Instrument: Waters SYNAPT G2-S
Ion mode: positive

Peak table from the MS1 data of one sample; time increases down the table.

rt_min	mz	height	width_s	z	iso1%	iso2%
3.69	195.1214	2.3e2	36	-	-	-
3.69	251.9097	1.9e2	23	-	-	-
3.75	411.1982	8.7e2	15	-	-	-
3.75	225.9110	4.4e2	149	-	-	-
3.75	210.9295	3.8e2	71	-	-	-
3.75	218.8678	1.9e2	40	-	-	-
3.82	209.9385	7.2e2	52	-	-	-
3.82	201.8880	6.2e2	197	-	-	-
3.82	250.9544	5.1e2	92	-	-	-
3.82	110.9603	3.1e2	76	-	-	-
3.82	166.9333	2.7e2	65	-	-	-
3.82	115.9791	2.6e2	36	-	-	-
3.82	149.9541	2.3e2	84	-	-	-
3.88	116.9749	7.6e2	52	-	-	-
3.88	288.8627	4.3e2	73	-	-	-
3.88	133.9108	4.1e2	36	-	-	-
3.88	138.9845	3.7e2	63	-	-	-
3.88	174.1283	3.4e2	189	-	-	-
3.88	367.8281	3.4e2	52	-	-	-
3.88	308.8664	3.2e2	32	-	-	-
3.88	226.1579	3.0e2	32	-	-	-
3.88	764.5159	2.9e2	76	-	-	-
3.88	182.9618	2.8e2	52	-	-	-
3.88	165.9221	2.7e2	52	-	-	-
3.88	285.8813	2.6e2	80	-	-	-
3.88	149.0233	2.6e2	36	-	-	-
3.88	375.8508	2.5e2	69	-	-	-
3.88	231.9614	2.0e2	40	-	-	-
3.88	411.7591	1.9e2	32	-	-	-
3.94	269.9110	1.5e3	161	-	-	-
3.94	209.9416	1.1e3	93	-	-	-
3.94	227.8839	9.0e2	158	-	-	-
3.94	365.1016	5.2e2	65	-	-	-
3.94	127.9791	3.7e2	49	-	-	-
3.94	258.8868	3.0e2	45	-	-	-
3.94	118.9669	2.4e2	53	-	-	-
4.02	156.8903	1.1e3	217	-	-	-
4.02	279.8615	6.0e2	33	-	-	-
4.02	391.7472	4.9e2	40	-	-	-
4.02	100.5104	4.0e2	88	-	-	-
4.02	328.8752	3.1e2	33	-	-	-
4.02	335.8641	2.0e2	73	-	-	-
4.08	196.9123	1.0e3	197	-	-	-
4.08	149.9067	8.8e2	197	-	-	-
4.08	242.8913	7.0e2	133	-	-	-
4.08	137.9643	6.3e2	88	-	-	-
4.08	243.8862	4.6e2	93	-	-	-
4.08	331.8836	4.4e2	182	-	-	-
4.08	275.8878	4.1e2	98	-	-	-
4.08	273.8550	3.6e2	56	-	-	-
4.08	210.9394	3.5e2	80	-	-	-
4.08	220.9303	3.4e2	64	-	-	-
4.08	182.9336	2.6e2	36	-	-	-
4.08	183.9322	2.5e2	28	-	-	-
4.16	172.9771	1.0e3	226	-	-	-
4.16	270.9092	7.4e2	56	-	-	-
4.16	217.8615	4.6e2	40	-	-	-
4.16	210.9337	4.4e2	92	-	-	-
4.16	104.0090	4.0e2	48	-	-	-
4.16	168.9258	3.9e2	48	-	-	-
4.16	369.8343	1.5e2	36	-	-	-
4.21	158.9616	2.2e3	255	-	-	-
4.21	116.9506	2.1e2	61	-	-	-
4.21	233.9843	1.7e2	28	-	-	-
4.29	287.9186	5.3e2	53	-	-	-
4.29	308.8697	4.1e2	23	-	-	-
4.29	243.8985	3.9e2	28	-	-	-
4.29	381.0796	3.3e2	23	-	-	-
4.29	135.0448	2.0e2	53	-	-	-
4.29	180.9177	1.5e2	33	-	-	-
4.35	755.3654	1.3e3	15	2	50	-
4.35	124.9563	7.6e2	210	-	-	-
4.35	114.9638	5.0e2	84	-	-	-
4.35	192.9338	4.0e2	45	-	-	-
4.35	220.1098	3.6e2	28	-	-	-
4.35	755.8808	3.5e2	15	-	-	-
4.35	250.9575	3.4e2	25	-	-	-
4.41	192.9485	2.1e3	226	-	-	-
4.41	197.9163	7.5e2	56	-	-	-
4.41	188.9374	7.1e2	89	-	-	-
4.41	192.9299	6.4e2	20	-	-	-
4.41	756.1215	3.3e2	15	-	-	-
4.41	105.9627	2.8e2	92	-	-	-
4.49	257.1364	1.5e3	23	-	-	-
4.49	237.9370	6.9e2	124	-	-	-
4.49	246.8942	6.7e2	177	-	-	-
4.49	161.0966	5.5e2	20	-	-	-
4.49	116.9718	3.3e2	28	-	-	-
4.49	181.9860	2.2e2	33	-	-	-
4.49	189.9349	1.9e2	33	-	-	-
4.55	135.9926	8.4e2	116	-	-	-
4.55	138.9641	6.9e2	76	-	-	-
4.55	179.1074	4.0e2	32	-	-	-
4.55	124.0874	2.9e2	60	-	-	-
4.55	806.5700	2.8e2	84	-	-	-
4.55	159.9636	2.5e2	21	-	-	-
4.55	201.8638	2.3e2	64	-	-	-
4.55	104.9547	1.9e2	64	-	-	-
4.55	245.0967	1.4e2	40	-	-	-
4.63	117.9350	1.9e3	275	-	-	-
4.63	141.9589	1.8e3	333	-	-	-
4.63	150.9148	8.8e2	210	-	-	-
4.63	255.1197	5.6e2	13	-	-	-
4.63	219.9334	4.6e2	51	-	-	-
4.63	152.9225	4.0e2	84	-	-	-
4.63	169.9322	3.8e2	152	-	-	-
4.63	116.9629	3.0e2	51	-	-	-
4.63	213.1108	2.3e2	28	-	-	-
4.63	415.2711	2.1e2	23	-	-	-
4.63	118.9665	1.6e2	36	-	-	-
4.68	250.8999	2.5e3	246	-	-	-
4.68	191.9316	7.1e2	84	-	-	-
4.68	214.9175	6.1e2	113	-	-	-
4.68	218.8661	4.7e2	32	-	-	-
4.68	282.2238	4.0e2	56	-	-	-
4.68	165.9215	4.0e2	61	-	-	-
4.68	131.9681	3.5e2	28	-	-	-
4.68	231.9598	3.2e2	40	-	-	-
4.68	258.8837	2.8e2	35	-	-	-
4.68	156.9659	2.5e2	48	-	-	-
4.76	288.9198	4.2e2	165	-	-	-
4.76	251.9075	3.5e2	25	-	-	-
4.76	192.9210	2.8e2	89	-	-	-
4.76	217.8843	2.6e2	28	-	-	-
4.76	239.9564	2.4e2	36	-	-	-
4.76	133.9744	2.4e2	32	-	-	-
4.82	285.8828	4.5e2	61	-	-	-
4.82	275.8900	4.1e2	61	-	-	-
4.82	110.9613	3.9e2	61	-	-	-
4.82	193.9297	2.8e2	76	-	-	-
4.82	166.9330	1.8e2	44	-	-	-
4.88	223.9072	9.6e2	154	-	-	-
4.88	197.9149	8.2e2	93	-	-	-
4.88	159.9568	5.7e2	84	-	-	-
4.88	213.8920	3.4e2	81	-	-	-
4.88	248.9028	3.3e2	35	-	-	-
4.88	230.8885	2.7e2	60	-	-	-
4.96	270.9077	8.9e2	192	-	-	-
4.96	269.9151	8.7e2	61	-	-	-
4.96	177.1274	8.1e2	23	-	-	-
4.96	192.9293	6.1e2	16	-	-	-
4.96	185.9274	5.3e2	40	-	-	-
4.96	174.9377	3.6e2	71	-	-	-
4.96	273.8895	3.6e2	109	-	-	-
4.96	445.8055	3.1e2	16	-	-	-
4.96	128.9519	2.3e2	28	-	-	-
4.96	218.1072	2.0e2	44	-	-	-
4.96	196.0720	1.9e2	32	-	-	-
5.01	126.9718	2.3e3	284	-	-	-
5.01	181.9329	1.8e3	263	-	-	-
5.01	111.9686	7.8e2	271	-	-	-
5.01	101.9577	4.0e2	53	-	-	-
5.01	207.9857	3.4e2	101	-	-	-
5.01	296.9050	3.4e2	129	-	-	-
5.01	206.9478	3.3e2	92	-	-	-
5.01	243.9000	3.3e2	48	-	-	-
5.01	109.9695	2.8e2	45	-	-	-
5.01	179.9394	2.0e2	49	-	-	-
5.01	201.0746	1.8e2	28	-	-	-
5.09	290.8582	2.0e3	234	-	-	-
5.09	196.8858	5.8e2	65	-	-	-
5.09	177.9020	5.1e2	73	-	-	-
5.09	179.9911	4.6e2	166	-	-	-
5.09	381.0805	3.8e2	61	-	-	-
5.09	193.9376	3.4e2	48	-	-	-
5.09	697.8503	3.2e2	25	-	-	-
5.09	182.9620	3.1e2	64	-	-	-
5.09	130.0090	2.8e2	32	-	-	-
5.15	309.9366	1.7e3	209	-	-	-
5.15	193.9167	8.5e2	214	-	-	-
5.15	210.1124	6.7e2	16	-	-	-
5.15	357.8411	4.8e2	177	-	-	-
5.15	207.1020	3.4e2	21	-	-	-
5.15	234.9411	3.2e2	109	-	-	-
5.15	235.1693	2.7e2	36	-	-	-
5.15	159.9689	1.8e2	41	-	-	-
5.23	286.9208	1.5e3	184	-	-	-
5.23	161.0961	1.3e3	20	-	-	-
5.23	102.0132	8.0e2	76	-	-	-
5.23	222.9594	7.7e2	154	-	-	-
5.23	262.8569	6.3e2	36	-	-	-
5.23	258.8872	4.5e2	64	-	-	-
5.23	243.8836	4.1e2	96	-	-	-
5.23	292.8576	3.9e2	96	-	-	-
5.23	217.8905	3.5e2	44	-	-	-
5.23	172.8623	2.5e2	117	-	-	-
5.23	153.9201	2.4e2	64	-	-	-
5.23	211.9314	2.2e2	28	-	-	-
5.23	124.9763	2.1e2	84	-	-	-
5.23	104.1079	2.0e2	56	-	-	-
5.23	116.9510	1.9e2	41	-	-	-
5.23	348.8866	1.3e2	25	-	-	-
5.29	101.9401	7.0e2	221	-	-	-
5.29	255.8777	4.4e2	80	-	-	-
5.29	275.8874	4.3e2	45	-	-	-
5.29	210.9428	3.0e2	48	-	-	-
5.29	126.9598	2.8e2	56	-	-	-
5.35	279.0956	6.7e2	20	-	-	-
5.35	140.9623	3.8e2	56	-	-	-
5.35	411.7563	3.3e2	48	-	-	-
5.35	203.0534	2.7e2	63	-	-	-
5.35	212.8811	2.2e2	104	-	-	-
5.35	221.1641	1.9e2	36	-	-	-
5.35	301.1414	1.8e2	33	-	-	-
5.42	213.9225	7.4e2	154	-	-	-
5.42	279.8642	6.9e2	145	-	-	-
5.42	266.9151	6.1e2	205	-	-	-
5.42	156.0424	5.3e2	144	-	-	-
5.42	199.9423	2.8e2	45	-	-	-
5.42	225.9138	2.8e2	20	-	-	-
5.42	261.1302	2.7e2	32	-	-	-
5.42	204.9488	2.6e2	51	-	-	-
5.42	220.9334	2.4e2	40	-	-	-
5.42	157.8977	1.9e2	23	-	-	-
5.42	308.0882	1.7e2	28	-	-	-
5.48	184.8851	1.4e3	174	-	-	-
5.48	307.8606	9.0e2	132	-	-	-
5.48	217.8594	5.3e2	43	-	-	-
5.48	116.9725	4.0e2	33	-	-	-
5.48	385.8405	3.6e2	40	-	-	-
5.48	125.9727	3.4e2	128	-	-	-
5.48	178.1215	3.2e2	28	-	-	-
5.48	303.8831	2.7e2	45	-	-	-
5.48	251.1278	2.7e2	53	-	-	-
5.48	234.9445	2.1e2	23	-	-	-
5.48	430.2440	1.4e2	32	-	-	-
5.56	755.8690	2.5e3	28	-	-	-
5.56	234.8633	5.4e2	40	-	-	-
5.56	331.8871	3.8e2	68	-	-	-
5.56	110.0088	3.0e2	101	-	-	-
5.56	104.0081	2.6e2	32	-	-	-
5.56	158.0973	2.5e2	32	-	-	-
5.62	517.3123	1.3e3	25	-	-	-
5.62	756.1236	5.2e2	35	-	-	-
5.62	192.9343	4.6e2	36	-	-	-
5.62	193.1312	4.0e2	68	-	-	-
5.62	365.1062	3.6e2	32	-	-	-
5.62	251.9054	3.5e2	32	-	-	-
5.62	137.0466	3.0e2	28	-	-	-
5.62	132.9545	2.4e2	33	-	-	-
5.70	125.9865	1.0e3	260	-	-	-
5.70	647.8361	9.3e2	25	-	-	-
5.70	250.9534	4.2e2	84	-	-	-
5.76	114.9713	1.8e3	213	-	-	-
5.76	142.9666	1.6e3	298	-	-	-
5.76	555.2780	3.0e2	32	-	-	-
5.81	331.2076	1.6e3	20	-	-	-
5.81	496.2718	1.1e3	15	-	-	-
5.81	330.2241	1.1e3	20	-	-	-
5.81	179.9173	1.1e3	226	-	-	-
5.81	215.1260	7.5e2	24	-	-	-
5.81	585.2034	3.6e2	20	-	-	-
5.81	118.0662	3.0e2	28	-	-	-
5.81	273.8560	2.8e2	28	-	-	-
5.89	331.2095	1.3e3	32	-	-	-
5.89	589.3094	9.5e2	32	-	-	-
5.89	282.2214	4.3e2	20	-	-	-
5.89	570.2320	3.7e2	32	-	-	-
5.95	215.8894	6.2e2	45	-	-	-
5.95	241.8841	5.7e2	258	-	-	-
6.03	273.1664	1.2e3	20	-	-	-
6.03	414.2689	7.7e2	25	-	-	-
6.03	102.9545	6.4e2	17	-	-	-
6.09	103.9557	6.1e2	28	-	-	-
6.23	808.5879	2.0e3	20	-	-	-
6.23	849.4571	1.7e3	17	-	-	-
6.29	817.4160	9.6e2	37	-	-	-
6.38	124.9644	1.3e3	24	-	-	-
6.44	401.7367	1.3e3	54	-	-	-
6.52	788.5142	2.4e3	63	-	-	-
6.52	778.5299	2.0e3	42	-	-	-
6.58	562.7265	2.4e3	16	-	-	-
6.58	208.0636	2.4e3	16	-	-	-
6.58	225.1640	1.6e3	16	-	-	-
6.58	650.5184	8.7e2	33	-	-	-
6.58	168.0812	7.9e2	21	-	-	-
6.66	279.1574	2.5e3	30	-	-	-
6.66	785.6491	2.2e3	94	-	-	-
6.66	223.1485	2.1e3	16	-	-	-
6.66	325.2521	1.5e3	21	-	-	-
6.66	821.3698	1.5e3	16	-	-	-
6.66	741.5224	1.5e3	127	-	-	-
6.66	195.1166	1.4e3	21	-	-	-
6.66	237.1643	1.3e3	16	-	-	-
6.66	476.2452	1.1e3	25	-	-	-
6.66	807.4048	9.1e2	30	-	-	-
6.73	718.5340	8.5e2	38	-	-	-
6.79	812.5169	1.8e3	45	-	-	-
6.79	307.1512	1.1e3	38	-	-	-
6.87	625.5120	1.5e3	110	-	-	-
7.07	812.6701	1.1e3	71	-	-	-
7.16	379.1710	2.4e3	35	-	-	-
7.16	553.2069	2.3e3	30	-	-	-
7.16	369.2417	1.9e3	47	-	-	-
7.22	289.1413	2.1e3	33	-	-	-
7.22	215.1431	2.1e3	38	-	-	-
7.22	351.2147	1.9e3	30	-	-	-
7.22	121.1014	1.8e3	42	-	-	-
7.22	243.1746	1.7e3	25	-	-	-
7.22	473.2863	1.7e3	21	-	-	-
7.22	118.0653	1.7e3	67	-	-	-
7.22	203.1432	1.7e3	54	-	-	-
7.22	347.1829	1.5e3	85	-	-	-
7.22	265.1948	1.4e3	21	-	-	-
7.28	541.2771	2.6e3	26	-	-	-
7.28	251.1790	2.4e3	43	-	-	-
7.28	154.0767	2.2e3	25	-	-	-
7.28	135.1171	2.1e3	51	-	-	-
7.28	217.1588	2.1e3	63	-	-	-
7.28	117.0699	2.1e3	43	-	-	-
7.28	180.0900	2.0e3	16	-	-	-
7.28	299.1995	2.0e3	30	-	-	-
7.28	175.1118	1.9e3	30	-	-	-
7.28	149.1325	1.9e3	68	-	-	-
7.28	107.0857	1.9e3	42	-	-	-
7.28	192.0814	1.8e3	25	-	-	-
7.28	255.1735	1.7e3	25	-	-	-
7.28	261.1467	1.5e3	54	-	-	-
7.28	345.1653	1.4e3	42	-	-	-
7.28	235.1689	1.4e3	26	-	-	-
7.28	189.0702	1.3e3	21	-	-	-
7.28	321.1670	1.3e3	38	-	-	-
7.28	163.1123	1.2e3	56	-	-	-
7.28	161.0967	1.2e3	110	-	-	-
7.36	291.1565	2.6e3	63	-	-	-
7.36	354.1719	2.5e3	30	-	-	-
7.36	194.1082	2.1e3	21	-	-	-
7.36	417.1877	2.0e3	30	-	-	-
7.36	544.1796	1.8e3	25	-	-	-
7.36	800.8985	1.8e3	21	-	-	-
7.36	277.1944	1.7e3	21	-	-	-
7.36	518.1852	1.7e3	21	-	-	-
7.36	282.1061	1.4e3	25	-	-	-
7.36	277.5953	1.4e3	25	-	-	-
7.36	275.1265	1.2e3	51	-	-	-
7.43	815.3965	2.5e3	21	-	-	-
7.43	258.5969	2.5e3	25	-	-	-
7.43	365.1931	2.4e3	30	-	-	-
7.43	366.1720	2.4e3	25	-	-	-
7.43	811.8863	2.3e3	21	2	65	-
7.43	215.1795	2.3e3	42	-	-	-
7.43	259.6157	2.2e3	33	-	-	-
7.43	267.0983	2.1e3	30	-	-	-
7.43	563.2300	1.9e3	21	-	-	-
7.43	293.1374	1.6e3	30	-	-	-
7.43	788.6027	1.5e3	38	-	-	-
7.43	598.2111	1.3e3	25	-	-	-
7.51	219.1379	2.5e3	35	-	-	-
7.51	287.1994	2.3e3	38	-	-	-
7.51	163.1487	2.0e3	47	-	-	-
7.51	249.1476	1.7e3	42	-	-	-
7.57	273.1464	2.0e3	26	-	-	-
7.57	237.1479	1.6e3	21	-	-	-
7.57	379.2453	1.3e3	16	-	-	-
7.57	247.1317	1.3e3	33	-	-	-
7.65	357.2034	2.5e3	84	-	-	-
7.65	542.2493	2.5e3	59	-	-	-
7.65	518.3236	2.4e3	16	-	-	-
7.65	464.3090	2.1e3	42	-	-	-
7.65	221.1531	2.1e3	68	-	-	-
7.65	469.3296	1.9e3	38	-	-	-
7.65	265.1787	1.6e3	47	-	-	-
7.65	333.2050	1.5e3	71	-	-	-
7.65	271.2053	1.4e3	92	-	-	-
7.71	395.2943	1.5e3	64	-	-	-
7.71	401.7375	1.0e3	24	-	-	-
7.77	537.2800	2.3e3	34	-	-	-
7.77	117.9598	1.9e3	156	-	-	-
7.77	303.1575	1.9e3	29	-	-	-
7.86	581.3060	2.3e3	68	-	-	-
7.86	331.1888	1.8e3	45	-	-	-
7.86	405.1668	1.4e3	22	-	-	-
7.86	329.1734	1.3e3	55	-	-	-
7.86	390.9929	9.5e2	38	-	-	-
7.86	329.2099	7.8e2	33	-	-	-
7.86	339.1151	7.4e2	22	-	-	-
7.92	423.3207	2.5e3	50	-	-	-
7.92	303.1952	2.4e3	12	-	-	-
7.92	563.2945	1.1e3	38	-	-	-
7.92	277.1777	9.8e2	29	-	-	-
7.92	357.1684	8.4e2	29	-	-	-
8.00	793.5479	2.2e3	29	-	-	-
8.00	510.2890	2.0e3	68	-	-	-
8.00	478.2964	1.6e3	21	-	-	-
8.00	813.5189	1.3e3	42	-	-	-
8.00	665.2636	1.3e3	38	-	-	-
8.00	215.8899	1.0e3	33	-	-	-
8.00	179.0646	9.0e2	26	-	-	-
8.00	215.1255	9.0e2	34	-	-	-
8.00	199.1805	7.8e2	38	-	-	-
8.00	301.0747	7.4e2	29	-	-	-
8.00	149.0967	6.5e2	33	-	-	-
8.06	493.2921	1.8e3	33	-	-	-
8.06	399.3261	1.7e3	42	-	-	-
8.06	659.2536	1.4e3	42	-	-	-
8.06	173.0788	1.1e3	45	-	-	-
8.06	808.4807	9.3e2	33	-	-	-
8.06	340.2926	9.2e2	30	-	-	-
8.06	789.6120	8.6e2	30	-	-	-
8.06	429.3330	7.6e2	25	-	-	-
